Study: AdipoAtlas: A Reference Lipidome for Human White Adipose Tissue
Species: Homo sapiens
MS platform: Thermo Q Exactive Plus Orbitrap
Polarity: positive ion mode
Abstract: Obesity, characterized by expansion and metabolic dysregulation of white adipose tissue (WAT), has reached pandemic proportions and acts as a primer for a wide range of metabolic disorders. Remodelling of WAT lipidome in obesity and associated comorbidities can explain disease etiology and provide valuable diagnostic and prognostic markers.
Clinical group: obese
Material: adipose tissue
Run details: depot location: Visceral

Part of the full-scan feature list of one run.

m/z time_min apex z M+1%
216.086 7.14 1.4e7 - -
158.027 7.16 2.6e7 - -
141.001 7.16 8.4e6 - -
103.956 7.16 2.7e6 - -
141.001 7.21 7.9e6 - -
118.087 7.21 2.6e6 - -
214.084 7.21 2.2e6 - -
118.087 7.24 2.7e6 - -
158.027 7.27 2.5e7 - -
141.000 7.27 7.4e6 1 9
103.956 7.28 2.6e6 - -
100.076 7.30 4.2e6 - -
214.084 7.31 2.4e6 - -
146.980 7.33 4.6e6 - -
118.087 7.35 2.6e6 - -
226.952 7.35 2.4e6 - -
149.023 7.35 2.3e6 - -
141.001 7.36 7.8e6 - -
141.001 7.40 7.3e6 - -
144.982 7.40 9.7e6 - -
215.089 7.43 2.4e6 - -
141.001 7.44 7.4e6 - -
103.956 7.44 2.5e6 - -
742.575 7.44 2.4e6 1 49
734.570 7.45 3.9e6 1 45
100.076 7.46 4.1e6 - -
199.189 7.46 2.0e6 - -
118.087 7.46 2.4e6 - -
215.089 7.47 2.0e6 - -
214.085 7.49 2.2e6 - -
100.076 7.50 4.0e6 - -
103.956 7.50 2.4e6 - -
141.001 7.51 7.6e6 - -
146.980 7.52 4.7e6 - -
118.087 7.54 2.7e6 - -
215.089 7.54 2.3e6 - -
226.952 7.56 2.5e6 - -
760.585 7.57 1.5e7 1 46
103.956 7.58 2.5e6 - -
158.027 7.59 2.5e7 - -
214.084 7.60 2.4e6 - -
158.027 7.64 2.3e7 1 7
103.956 7.64 2.6e6 - -
149.023 7.65 2.4e6 - -
103.132 7.66 1.2e7 - -
141.001 7.66 7.6e6 - -
226.952 7.66 2.4e6 - -
118.087 7.70 2.6e6 - -
103.956 7.70 2.4e6 - -
141.001 7.72 7.7e6 - -
146.980 7.73 4.7e6 - -
103.132 7.74 1.3e7 - -
215.089 7.75 2.1e6 - -
810.601 7.77 2.5e6 - -
103.132 7.78 1.2e7 - -
100.076 7.78 4.3e6 - -
199.189 7.78 2.0e6 - -
214.084 7.79 2.4e6 - -
149.023 7.79 2.3e6 - -
141.001 7.85 8.3e6 - -
118.087 7.86 2.7e6 - -
144.982 7.87 9.8e6 - -
579.439 7.87 2.0e6 1 39
563.465 7.88 3.1e6 1 39
146.981 7.89 4.1e6 - -
214.084 7.90 2.4e6 - -
103.132 7.91 1.2e7 - -
786.601 7.91 7.1e6 - -
144.982 7.92 9.8e6 - -
216.086 7.93 1.4e7 - -
787.604 7.93 3.6e6 - -
103.956 7.93 2.7e6 - -
146.980 7.97 4.3e6 - -
103.132 7.97 1.2e7 - -
199.189 7.98 2.1e6 - -
158.027 8.02 2.6e7 1 6
589.481 8.02 1.1e7 - -
605.454 8.03 6.0e6 - -
584.525 8.03 5.1e6 - -
103.956 8.03 2.7e6 - -
590.484 8.04 4.4e6 - -
158.027 8.05 2.5e7 1 7
141.000 8.05 7.9e6 - -
606.458 8.05 2.4e6 - -
585.529 8.05 2.3e6 1 19
199.189 8.07 2.2e6 - -
144.982 8.09 9.6e6 - -
100.076 8.10 4.3e6 - -
144.982 8.11 9.3e6 - -
214.085 8.11 2.2e6 - -
214.084 8.13 2.5e6 - -
226.952 8.15 2.6e6 - -
118.087 8.16 2.6e6 - -
214.095 8.16 2.3e6 - -
158.027 8.17 2.6e7 - -
141.000 8.17 8.1e6 - -
215.089 8.17 2.3e6 - -
103.132 8.18 1.2e7 - -
141.000 8.22 7.5e6 - -
144.982 8.25 1.0e7 - -
146.980 8.25 4.7e6 - -
214.085 8.27 2.2e6 - -
118.087 8.30 2.6e6 - -
631.470 8.31 7.6e6 1 44
141.000 8.32 7.6e6 - -
610.541 8.32 7.5e6 1 44
615.496 8.33 1.4e7 1 40
158.027 8.35 2.5e7 1 7
141.000 8.35 7.5e6 - -
103.132 8.36 1.2e7 - -
144.982 8.36 9.8e6 - -
118.087 8.36 2.7e6 - -
149.023 8.36 2.4e6 - -
214.085 8.39 2.5e6 - -
141.000 8.41 7.9e6 - -
103.956 8.41 2.5e6 1 4
214.084 8.41 2.3e6 - -
144.982 8.43 9.8e6 - -
641.511 8.43 9.3e6 1 44
636.556 8.43 5.2e6 1 43
158.027 8.44 2.4e7 - -
657.485 8.44 6.2e6 1 42
149.023 8.45 2.0e6 - -
146.980 8.48 4.5e6 - -
100.076 8.48 4.3e6 - -
226.951 8.48 2.9e6 - -
149.023 8.51 2.3e6 - -
146.980 8.53 4.6e6 - -
214.084 8.58 2.1e6 - -
141.000 8.59 8.3e6 - -
149.023 8.59 2.3e6 - -
158.027 8.60 2.5e7 - -
212.074 8.62 2.0e6 - -
141.000 8.64 7.7e6 - -
144.982 8.66 1.1e7 - -
103.956 8.66 2.7e6 - -
214.095 8.67 2.2e6 1 9
146.980 8.68 4.7e6 - -
118.086 8.68 2.6e6 - -
199.189 8.68 2.2e6 - -
100.076 8.69 4.2e6 - -
141.000 8.70 7.6e6 - -
214.085 8.70 2.4e6 - -
146.980 8.73 4.6e6 - -
141.000 8.74 8.0e6 - -
146.980 8.76 4.7e6 - -
103.132 8.80 1.2e7 - -
118.087 8.81 2.6e6 - -
100.076 8.82 4.3e6 - -
198.185 8.83 1.6e7 - -
214.085 8.85 2.1e6 - -
214.095 8.87 1.9e6 - -
158.027 8.88 2.5e7 - -
103.956 8.88 2.6e6 - -
788.616 8.92 2.1e6 - -
158.027 8.93 2.6e7 - -
214.085 8.94 2.2e6 - -
149.023 8.95 2.6e6 - -
103.131 8.96 1.3e7 - -
144.982 8.96 9.9e6 - -
214.085 8.98 2.3e6 - -
103.131 8.99 1.2e7 - -
103.956 8.99 2.6e6 - -
146.980 9.01 4.9e6 - -
215.089 9.01 2.5e6 - -
158.027 9.03 2.5e7 - -
141.000 9.03 7.7e6 - -
149.023 9.05 2.2e6 - -
103.132 9.07 1.2e7 - -
149.023 9.09 2.3e6 - -
214.085 9.11 2.2e6 - -
141.000 9.12 8.1e6 - -
149.023 9.15 2.4e6 - -
591.496 9.16 4.6e6 1 37
158.027 9.18 2.6e7 - -
146.980 9.18 4.7e6 - -
103.956 9.18 2.4e6 - -
607.470 9.18 2.3e6 1 39
198.185 9.20 1.5e7 - -
146.980 9.22 4.2e6 - -
158.027 9.23 2.0e7 - -
100.076 9.24 4.2e6 - -
149.023 9.27 2.6e6 - -
214.095 9.27 2.3e6 - -
634.489 9.28 4.0e6 1 21
214.084 9.29 2.5e6 - -
158.027 9.30 2.5e7 - -
141.000 9.30 7.9e6 - -
149.023 9.30 2.4e6 - -
617.511 9.32 2.4e7 1 41
612.556 9.32 1.7e7 1 39
633.485 9.32 9.8e6 - -
103.956 9.32 2.4e6 - -
313.273 9.32 2.2e6 1 21
146.980 9.32 4.6e6 - -
339.289 9.32 2.6e6 1 25
577.519 9.32 2.5e6 1 48
198.185 9.34 1.5e7 - -
149.023 9.36 2.5e6 - -
146.980 9.39 4.4e6 - -
